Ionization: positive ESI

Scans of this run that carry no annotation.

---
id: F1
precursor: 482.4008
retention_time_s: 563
moz: [216.926,218.919,225.045,226.951,278.908,283.170,284.181,288.924,321.891,322.930,345.076,368.883,387.982,436.172]
I: [165,115,287,446,169,999,196,294,115,122,115,152,297,145]

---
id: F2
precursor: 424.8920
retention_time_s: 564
moz: [203.071,204.071,220.934,239.146,239.164,240.150,245.118,245.144,246.120,288.921,289.928,316.899,338.938,355.934]
I: [96,88,345,141,98,133,999,91,234,389,63,59,49,51]

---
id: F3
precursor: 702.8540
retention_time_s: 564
moz: [226.951,242.929,311.038,362.914,362.918,362.931,363.019,366.984,420.883,430.910,430.943,431.922,566.884,586.876]
I: [999,73,96,158,191,167,70,74,100,375,80,72,121,74]

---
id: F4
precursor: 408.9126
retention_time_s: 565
moz: [195.108,195.123,197.186,204.954,215.881,225.957,228.940,244.894,248.940,266.158,272.942,273.892,274.979,280.887]
I: [235,999,122,133,125,129,140,125,118,114,680,125,133,144]

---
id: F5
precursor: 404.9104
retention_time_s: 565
moz: [195.124,198.905,199.117,200.954,207.037,208.880,216.918,226.946,258.966,267.125,270.981,301.061,349.195,360.325]
I: [390,109,116,999,119,103,139,119,139,116,268,112,103,155]

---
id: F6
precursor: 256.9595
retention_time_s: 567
moz: [195.044,195.068,196.823,198.120,203.194,208.032,209.159,213.139,214.811,223.063,230.983,242.271,255.174,255.215]
I: [741,387,419,741,612,612,773,999,387,741,709,612,709,805]

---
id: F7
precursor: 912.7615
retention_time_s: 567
moz: [198.955,216.926,226.953,242.922,261.221,288.924,306.895,362.925,430.910,597.487,599.508,615.498,616.499,912.765]
I: [73,69,999,81,130,67,76,103,85,72,240,398,152,256]

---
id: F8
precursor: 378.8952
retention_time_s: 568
moz: [195.118,214.928,227.952,243.144,250.089,267.094,278.959,283.918,294.140,295.920,296.936,300.905,302.833,337.975]
I: [472,281,572,300,327,300,345,300,300,345,790,381,300,999]

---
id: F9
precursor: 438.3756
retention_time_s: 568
moz: [223.042,225.053,226.952,232.911,232.925,239.149,239.160,240.149,240.161,258.966,300.894,325.825,371.161,377.919]
I: [116,156,133,196,123,999,680,139,206,113,461,189,279,149]

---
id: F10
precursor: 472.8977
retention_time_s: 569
moz: [200.953,208.882,226.948,226.971,226.981,232.937,266.894,294.930,336.920,336.924,336.958,412.099,413.267,426.790]
I: [999,77,274,133,94,52,52,72,124,121,63,53,135,52]

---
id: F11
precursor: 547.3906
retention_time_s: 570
moz: [211.021,225.057,226.953,232.906,272.943,300.879,305.140,306.139,306.146,307.145,323.154,398.832,444.981,453.783]
I: [60,69,353,70,85,60,999,202,148,77,272,65,64,64]

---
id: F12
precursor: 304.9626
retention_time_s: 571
moz: [199.169,201.165,222.939,222.967,227.146,236.942,245.117,245.135,245.148,246.118,263.128,285.217,288.086,302.298]
I: [180,95,63,85,60,95,999,367,104,322,98,95,63,89]

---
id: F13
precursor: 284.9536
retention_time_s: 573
moz: [196.917,196.934,198.185,214.121,216.921,217.054,227.012,227.968,231.004,242.097,245.116,257.028,257.252,270.298]
I: [568,490,627,411,999,509,783,607,607,588,921,509,450,568]

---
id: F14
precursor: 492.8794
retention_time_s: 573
moz: [200.955,216.920,220.941,226.952,226.987,247.034,288.922,354.879,354.893,356.909,358.145,359.962,395.005,479.391]
I: [78,84,69,465,75,84,999,98,113,186,75,115,109,98]

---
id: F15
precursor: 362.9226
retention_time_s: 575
moz: [215.092,225.057,226.951,227.917,246.956,263.931,280.121,286.900,294.867,294.883,303.707,310.244,316.874,343.202]
I: [115,273,999,111,122,122,105,122,115,108,115,115,108,118]

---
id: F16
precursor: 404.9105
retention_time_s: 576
moz: [195.123,196.110,199.990,200.953,204.954,220.940,223.060,225.048,226.954,244.882,268.962,286.695,301.210,403.250]
I: [239,224,231,999,224,388,224,253,365,224,261,231,462,253]

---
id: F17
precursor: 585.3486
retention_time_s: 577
moz: [200.956,225.049,226.955,226.967,265.942,288.924,312.915,362.927,371.225,373.008,382.913,538.989,558.770,585.350]
I: [203,241,999,348,148,234,172,172,575,152,269,200,152,496]

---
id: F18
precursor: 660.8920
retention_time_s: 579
moz: [225.051,226.952,232.905,242.927,245.121,262.922,275.892,294.939,296.958,306.896,340.931,362.923,435.976,456.954]
I: [229,999,180,245,157,166,180,147,157,153,248,248,150,170]

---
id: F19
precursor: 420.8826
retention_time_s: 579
moz: [198.956,200.955,216.922,218.917,218.930,225.055,226.954,239.150,239.163,322.967,355.002,382.034,383.987,419.247]
I: [205,305,821,228,205,233,999,355,283,205,316,200,194,289]

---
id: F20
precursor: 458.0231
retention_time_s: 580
moz: [198.956,222.924,226.952,228.887,245.117,275.891,276.136,315.056,361.892,363.311,387.088,387.982,390.037,455.303]
I: [892,428,999,357,294,384,357,312,357,598,303,428,714,366]

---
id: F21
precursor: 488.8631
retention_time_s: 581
moz: [200.954,216.924,216.936,218.920,226.950,226.979,284.951,288.920,336.935,350.903,352.901,373.008,422.865,425.027]
I: [291,631,220,313,999,214,384,291,252,351,252,252,263,285]

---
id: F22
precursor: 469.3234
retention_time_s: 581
moz: [200.957,201.009,220.937,226.953,232.908,245.122,245.145,246.120,247.119,262.921,283.178,284.182,294.919,403.072]
I: [417,119,193,361,203,999,175,144,231,200,452,249,165,130]

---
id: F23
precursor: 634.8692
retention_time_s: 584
moz: [198.958,200.957,225.051,226.950,226.975,268.903,294.925,294.938,360.916,362.925,430.849,430.910,430.927,498.874]
I: [145,139,146,999,208,128,224,139,172,902,167,217,182,146]

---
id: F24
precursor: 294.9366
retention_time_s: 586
moz: [203.067,217.070,221.080,224.923,225.058,226.061,226.952,244.899,247.142,251.937,266.134,277.190,277.226,293.211]
I: [275,155,138,144,174,347,999,215,168,191,132,138,138,155]

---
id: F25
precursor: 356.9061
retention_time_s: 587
moz: [206.879,210.139,219.061,220.933,220.955,225.070,250.983,254.241,264.912,274.992,281.095,288.924,305.032,338.340]
I: [127,150,123,999,213,141,136,123,136,123,127,504,123,223]

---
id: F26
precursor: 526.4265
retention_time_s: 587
moz: [194.932,198.956,200.954,204.988,216.926,220.930,225.053,226.952,275.884,283.177,327.202,327.212,328.206,445.981]
I: [286,225,446,249,235,230,652,999,249,342,708,727,610,258]

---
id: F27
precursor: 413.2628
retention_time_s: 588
moz: [208.895,216.923,217.077,232.910,232.941,235.239,301.142,317.939,318.049,345.069,355.323,387.982,395.314,411.179]
I: [616,753,424,588,452,493,931,534,438,999,520,711,547,588]

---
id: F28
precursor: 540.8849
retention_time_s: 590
moz: [198.963,200.954,225.053,226.952,265.081,270.993,272.945,288.919,294.908,327.199,335.026,336.929,336.953,404.896]
I: [106,999,135,362,95,111,176,97,118,375,102,893,109,95]

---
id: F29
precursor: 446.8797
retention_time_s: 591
moz: [212.942,216.921,225.050,226.951,228.973,242.925,243.944,284.171,322.963,358.925,398.893,416.214,428.797,433.320]
I: [244,393,999,574,244,920,433,330,260,283,385,299,409,244]

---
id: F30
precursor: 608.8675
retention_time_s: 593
moz: [200.951,216.923,225.052,226.950,267.923,272.944,336.921,336.932,398.831,404.913,404.942,430.913,472.904,540.888]
I: [360,131,235,999,148,136,293,288,138,159,277,159,376,134]

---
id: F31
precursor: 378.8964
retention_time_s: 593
moz: [195.126,208.884,213.009,236.879,242.924,245.115,248.914,250.098,254.094,313.032,331.924,331.941,337.975,349.060]
I: [999,487,290,401,307,282,282,401,290,384,316,307,931,282]

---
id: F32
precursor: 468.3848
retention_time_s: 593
moz: [211.206,226.954,232.911,239.155,243.942,245.119,246.121,262.926,283.179,283.201,355.894,398.978,440.990,463.765]
I: [105,235,166,110,95,999,176,386,667,133,107,102,120,102]

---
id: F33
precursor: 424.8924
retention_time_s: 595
moz: [203.069,220.933,222.930,226.948,232.910,239.152,241.157,245.118,245.174,246.119,288.921,331.921,355.014,357.149]
I: [82,185,48,39,33,214,40,999,35,150,244,28,49,60]

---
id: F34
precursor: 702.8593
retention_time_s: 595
moz: [198.957,200.952,225.059,226.953,262.930,284.961,294.941,336.929,362.930,430.911,431.923,498.898,566.882,566.901]
I: [191,166,85,999,95,85,129,95,388,778,89,144,191,174]

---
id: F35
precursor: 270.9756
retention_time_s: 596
moz: [195.113,195.138,211.112,219.211,221.103,225.055,225.079,229.188,235.169,235.211,251.240,254.250,256.261,269.159]
I: [226,169,282,258,161,999,475,266,234,234,210,210,169,137]

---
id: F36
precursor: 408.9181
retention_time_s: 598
moz: [195.122,204.962,219.182,225.054,226.947,233.161,272.945,281.904,283.178,297.941,302.918,305.952,393.170,407.334]
I: [760,369,193,375,403,210,999,182,182,193,233,233,193,255]

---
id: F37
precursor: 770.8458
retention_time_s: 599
moz: [216.922,216.940,225.055,226.953,280.895,293.047,294.931,362.928,430.918,446.879,498.908,608.902,634.867,744.838]
I: [84,67,92,999,53,74,75,141,121,59,163,53,64,61]

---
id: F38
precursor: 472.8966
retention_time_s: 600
moz: [200.953,206.905,216.928,225.050,226.953,249.051,265.043,283.168,296.969,336.935,336.963,361.006,404.859,414.260]
I: [999,62,101,154,308,59,81,60,59,95,59,90,101,117]

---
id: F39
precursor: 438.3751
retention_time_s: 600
moz: [195.126,200.966,210.199,232.907,239.149,240.151,258.959,300.897,301.208,302.885,304.900,316.882,325.013,387.963]
I: [144,102,99,356,999,335,147,257,341,150,168,105,99,117]

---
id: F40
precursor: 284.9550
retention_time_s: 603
moz: [199.039,203.115,208.144,213.924,223.948,225.077,226.886,239.103,241.007,241.053,251.172,251.187,268.088,269.251]
I: [472,545,527,490,454,545,508,472,472,490,436,999,527,944]

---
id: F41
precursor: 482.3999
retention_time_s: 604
moz: [214.199,218.973,226.948,226.951,278.895,283.175,283.189,288.923,301.208,376.905,385.185,388.225,430.842,482.405]
I: [77,77,311,402,107,999,258,142,155,77,127,77,95,122]

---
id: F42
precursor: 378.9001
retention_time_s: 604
moz: [195.121,208.876,218.868,225.882,226.894,236.876,240.903,242.939,254.912,278.931,313.033,322.957,337.981,369.229]
I: [999,176,298,149,303,212,172,212,154,181,208,194,158,158]

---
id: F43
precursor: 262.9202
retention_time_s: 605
moz: [201.025,203.072,207.141,213.026,220.978,222.094,222.974,226.130,229.042,231.039,231.050,234.038,243.084,245.057]
I: [144,999,97,236,47,56,77,62,77,56,74,53,62,77]

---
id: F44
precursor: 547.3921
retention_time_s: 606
moz: [200.950,225.056,226.954,246.940,288.921,305.139,306.143,307.154,323.149,336.812,337.157,430.905,441.299,479.230]
I: [75,146,210,50,114,999,222,50,228,60,59,59,55,70]

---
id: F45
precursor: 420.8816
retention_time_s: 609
moz: [214.888,216.921,216.926,225.056,226.950,228.968,239.143,242.936,254.988,261.029,268.976,314.356,351.897,363.227]
I: [173,999,807,226,903,154,154,269,202,159,168,173,192,168]

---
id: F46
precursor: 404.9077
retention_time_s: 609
moz: [200.955,209.181,230.090,251.964,273.859,286.985,294.873,311.034,333.194,339.034,345.864,357.169,358.293,403.295]
I: [999,109,115,93,96,112,102,314,102,163,115,106,96,115]

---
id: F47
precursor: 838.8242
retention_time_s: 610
moz: [226.951,226.990,227.955,238.907,242.919,256.958,267.924,315.012,362.923,376.903,378.910,430.930,498.905,702.867]
I: [999,97,102,80,68,100,66,69,151,60,63,88,119,85]

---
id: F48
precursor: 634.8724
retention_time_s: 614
moz: [198.960,200.950,225.051,226.952,226.965,242.923,268.903,293.030,294.940,361.029,362.923,362.990,430.905,430.921]
I: [90,82,181,999,305,111,88,88,88,208,478,91,229,269]

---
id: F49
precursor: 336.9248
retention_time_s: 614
moz: [200.887,200.959,218.867,220.935,225.055,226.895,231.134,250.896,252.944,252.985,254.889,256.955,305.136,319.085]
I: [189,372,176,215,999,235,189,398,346,222,287,242,189,183]

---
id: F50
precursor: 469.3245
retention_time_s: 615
moz: [198.959,200.947,232.899,245.120,246.114,246.125,262.921,283.173,304.968,313.909,335.663,452.276,467.258,469.321]
I: [109,331,173,999,195,340,409,787,114,125,136,114,153,131]

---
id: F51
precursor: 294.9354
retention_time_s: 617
moz: [197.134,203.073,210.934,225.054,226.029,226.953,227.047,236.078,238.143,238.176,243.065,254.890,267.229,268.133]
I: [153,222,127,370,153,999,127,137,143,132,164,180,174,159]

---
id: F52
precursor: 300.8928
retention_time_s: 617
moz: [204.114,206.971,245.118,245.146,250.914,259.045,261.067,282.280,283.116,283.197,283.258,283.294,299.157,299.271]
I: [127,148,999,159,259,159,238,153,127,206,132,143,132,132]

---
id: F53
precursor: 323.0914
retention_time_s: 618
moz: [197.892,200.955,225.917,230.097,245.122,245.146,262.131,275.892,276.887,279.133,284.052,291.204,294.284,305.136]
I: [389,236,458,229,999,412,191,229,214,214,198,198,229,191]

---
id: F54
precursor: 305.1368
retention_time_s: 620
moz: [201.900,201.980,203.172,207.138,212.159,241.849,244.988,245.103,245.118,245.154,246.118,247.118,256.018,273.246]
I: [162,162,138,143,153,167,172,256,999,285,394,241,162,162]

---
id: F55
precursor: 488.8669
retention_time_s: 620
moz: [200.950,216.922,225.057,226.951,284.966,286.897,288.922,300.908,311.961,312.951,317.006,355.182,439.050,439.068]
I: [176,777,394,999,320,140,160,168,137,148,187,152,195,187]

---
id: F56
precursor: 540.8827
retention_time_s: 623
moz: [198.952,200.952,200.971,226.954,242.931,267.102,270.976,288.925,311.033,327.203,330.845,336.929,404.913,538.396]
I: [173,761,343,934,241,243,149,183,149,243,146,999,251,149]

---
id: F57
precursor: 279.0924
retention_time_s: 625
moz: [195.042,196.919,201.046,201.070,202.059,203.002,203.071,207.979,209.082,209.882,219.052,236.043,250.142,279.094]
I: [24,24,168,45,24,21,34,22,20,20,75,22,18,999]

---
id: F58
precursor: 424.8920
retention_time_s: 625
moz: [203.068,204.078,220.933,220.962,226.950,239.147,245.119,246.124,247.115,263.138,286.140,288.923,290.912,355.867]
I: [123,61,101,43,88,125,999,115,41,41,43,441,38,39]

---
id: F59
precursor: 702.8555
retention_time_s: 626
moz: [200.954,220.926,225.053,226.953,226.980,242.929,288.919,294.941,361.028,362.926,430.912,498.898,566.877,566.898]
I: [148,144,183,999,189,148,166,314,172,168,673,252,150,162]

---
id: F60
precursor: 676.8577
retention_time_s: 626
moz: [200.953,225.059,226.051,226.955,288.925,361.025,362.931,404.919,430.913,472.901,472.917,495.273,540.895,663.446]
I: [615,162,132,999,178,171,150,271,205,253,184,175,221,175]

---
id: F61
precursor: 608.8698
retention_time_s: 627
moz: [200.949,200.970,220.937,220.941,225.054,226.954,226.980,281.908,316.866,336.928,362.924,404.911,406.980,472.904]
I: [630,122,137,188,175,999,140,126,131,471,194,216,118,399]

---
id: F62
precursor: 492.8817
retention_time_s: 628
moz: [200.949,216.927,220.937,225.055,226.955,288.921,288.941,288.952,357.155,361.088,374.885,394.999,438.010,441.060]
I: [190,104,140,236,230,999,128,140,136,110,82,92,96,80]

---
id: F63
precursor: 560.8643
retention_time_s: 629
moz: [200.952,216.928,225.051,226.951,226.978,227.952,269.254,286.906,288.930,327.032,356.918,362.922,424.890,426.844]
I: [219,228,282,653,197,193,190,254,999,187,292,209,203,200]

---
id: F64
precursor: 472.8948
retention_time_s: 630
moz: [200.952,220.939,225.047,226.955,237.987,288.927,294.920,315.021,334.929,336.928,336.945,379.032,402.902,412.189]
I: [999,74,190,262,72,135,147,80,88,229,110,78,92,76]

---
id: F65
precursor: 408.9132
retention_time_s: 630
moz: [195.124,196.915,203.076,204.957,209.105,218.869,226.947,226.969,272.946,281.902,316.896,362.276,406.327,407.341]
I: [999,178,166,505,250,272,444,189,960,216,172,194,189,222]

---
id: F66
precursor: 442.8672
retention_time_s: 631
moz: [219.182,226.954,235.916,258.949,288.913,302.988,309.314,313.146,314.994,319.334,356.897,377.333,393.014,441.295]
I: [182,999,182,321,194,182,176,194,182,176,182,176,176,381]

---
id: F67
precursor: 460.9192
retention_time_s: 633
moz: [195.128,198.958,200.953,226.951,230.983,267.913,328.014,334.929,344.860,359.116,394.375,420.020,444.887,448.031]
I: [197,999,494,616,197,273,192,197,221,197,186,186,290,192]

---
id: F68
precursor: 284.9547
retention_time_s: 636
moz: [199.047,200.881,216.964,222.083,225.049,226.890,231.141,232.909,241.110,244.911,246.930,248.933,251.174,265.221]
I: [633,585,755,682,706,609,585,853,536,536,609,999,633,536]

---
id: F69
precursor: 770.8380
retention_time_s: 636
moz: [198.955,200.946,216.922,220.934,225.054,226.952,242.928,270.986,294.952,362.924,430.913,496.888,498.921,566.880]
I: [149,74,65,67,97,999,98,63,65,94,137,74,74,180]

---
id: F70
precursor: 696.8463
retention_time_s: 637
moz: [203.070,216.928,217.999,220.945,220.954,225.051,226.952,260.906,267.102,283.253,284.968,288.923,424.897,440.872]
I: [151,131,154,174,131,313,999,126,162,151,157,459,227,129]

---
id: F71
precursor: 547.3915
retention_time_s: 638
moz: [211.021,216.925,225.056,226.950,242.927,288.936,305.136,305.157,305.179,306.139,323.152,324.147,471.796,489.805]
I: [175,78,121,579,78,74,999,155,79,189,397,94,84,83]

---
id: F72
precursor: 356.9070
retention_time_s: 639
moz: [208.940,219.099,220.934,220.965,225.054,228.142,240.231,270.971,288.913,289.913,296.911,299.173,349.750,355.283]
I: [124,244,999,212,221,129,161,134,138,147,138,134,157,134]

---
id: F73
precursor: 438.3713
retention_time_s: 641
moz: [226.953,228.938,232.885,232.912,236.976,239.150,239.166,240.155,254.897,259.942,300.903,301.216,328.919,371.160]
I: [150,79,110,285,79,999,292,137,79,94,135,110,79,105]

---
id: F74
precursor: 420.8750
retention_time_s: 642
moz: [216.922,217.001,218.919,220.933,225.054,226.939,226.953,226.965,236.874,255.162,284.855,322.956,355.004,355.161]
I: [999,369,549,432,684,450,819,441,306,351,342,540,459,324]

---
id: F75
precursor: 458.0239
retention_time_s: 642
moz: [198.957,203.155,226.952,252.900,252.976,254.939,254.973,255.906,278.912,288.918,336.941,362.856,389.090,431.890]
I: [849,214,999,271,278,235,214,243,235,307,614,228,300,243]

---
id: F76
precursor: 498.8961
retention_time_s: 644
moz: [225.054,226.052,226.951,226.966,226.988,283.170,294.933,304.912,316.898,322.956,331.927,361.031,362.927,362.945]
I: [242,44,999,168,94,62,142,40,51,41,43,39,160,47]

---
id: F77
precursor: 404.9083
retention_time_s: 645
moz: [195.132,200.951,226.951,234.927,252.902,266.129,267.919,281.907,310.967,339.027,343.035,347.998,371.713,388.225]
I: [176,999,277,104,117,114,107,117,146,146,114,179,107,111]

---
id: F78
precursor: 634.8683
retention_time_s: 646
moz: [198.955,226.953,294.919,294.940,295.948,361.029,362.924,367.056,413.265,430.913,430.938,431.923,455.314,566.905]
I: [103,999,74,112,113,113,678,84,110,538,71,96,71,85]

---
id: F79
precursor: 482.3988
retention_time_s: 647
moz: [226.954,232.907,236.885,265.046,283.177,294.910,300.899,313.049,345.078,362.915,362.927,378.894,387.981,480.239]
I: [367,119,89,91,999,119,105,108,215,122,103,103,309,108]

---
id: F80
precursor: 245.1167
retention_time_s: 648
moz: [197.999,199.190,203.065,204.205,204.216,205.110,209.186,225.072,226.176,228.232,240.015]
I: [400,771,714,228,314,657,714,657,371,999,200]

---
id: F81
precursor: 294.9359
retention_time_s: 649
moz: [203.067,203.087,203.104,203.176,209.053,209.190,212.938,224.242,224.925,225.052,226.954,227.054,233.152,236.061]
I: [300,192,192,200,223,207,246,192,207,522,999,192,238,246]

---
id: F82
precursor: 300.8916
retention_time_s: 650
moz: [202.002,211.076,212.141,215.083,216.977,228.142,232.057,232.906,245.117,254.929,255.052,257.136,283.273,287.974]
I: [212,169,119,220,127,203,212,220,999,186,119,254,203,119]

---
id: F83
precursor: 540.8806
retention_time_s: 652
moz: [200.952,226.953,227.951,288.905,288.918,294.921,324.967,327.196,330.857,336.925,336.939,362.913,368.879,379.022]
I: [624,799,150,132,134,165,124,264,117,999,482,170,122,147]

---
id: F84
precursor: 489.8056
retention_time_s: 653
moz: [200.953,216.923,226.952,239.160,265.061,267.199,269.956,284.961,288.918,288.931,316.958,330.807,332.960,475.352]
I: [181,254,999,101,127,114,111,342,365,162,120,133,114,111]

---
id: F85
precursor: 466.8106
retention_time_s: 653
moz: [194.938,200.949,226.953,245.118,245.163,246.123,262.919,283.173,283.209,284.181,303.940,314.877,331.926,372.887]
I: [109,205,330,999,161,136,401,453,106,109,142,112,136,169]

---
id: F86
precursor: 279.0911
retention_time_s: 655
moz: [196.003,199.031,201.048,202.899,202.998,203.072,205.010,209.079,219.058,220.062,226.895,232.916,277.197,279.092]
I: [22,35,247,28,53,24,43,43,211,27,21,22,26,999]

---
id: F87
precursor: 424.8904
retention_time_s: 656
moz: [203.072,218.920,220.934,226.955,238.948,239.148,245.118,245.139,245.147,246.118,263.131,286.143,288.921,357.933]
I: [122,43,145,50,35,123,999,80,81,204,51,33,252,38]

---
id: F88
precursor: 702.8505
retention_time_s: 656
moz: [194.932,200.951,218.918,225.042,225.062,226.953,242.990,362.923,362.934,370.925,370.939,430.911,498.914,567.889]
I: [75,96,100,69,78,999,60,132,135,58,61,405,126,59]

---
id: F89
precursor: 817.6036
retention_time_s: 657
moz: [197.083,216.926,226.951,245.149,256.958,272.940,288.924,294.936,362.931,430.916,498.898,526.916,797.101,817.605]
I: [121,67,719,55,64,80,88,70,75,71,72,56,54,999]

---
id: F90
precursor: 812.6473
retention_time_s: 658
moz: [197.081,198.085,198.956,200.958,203.180,207.100,219.105,226.952,231.106,237.113,243.209,263.127,795.630,796.641]
I: [999,129,53,53,74,51,51,158,46,65,56,88,58,86]

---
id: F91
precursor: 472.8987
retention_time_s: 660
moz: [200.954,216.929,218.871,225.063,226.955,262.927,270.981,294.933,294.971,295.919,336.118,336.925,337.856,367.823]
I: [999,127,90,93,398,122,264,127,137,117,90,413,103,127]
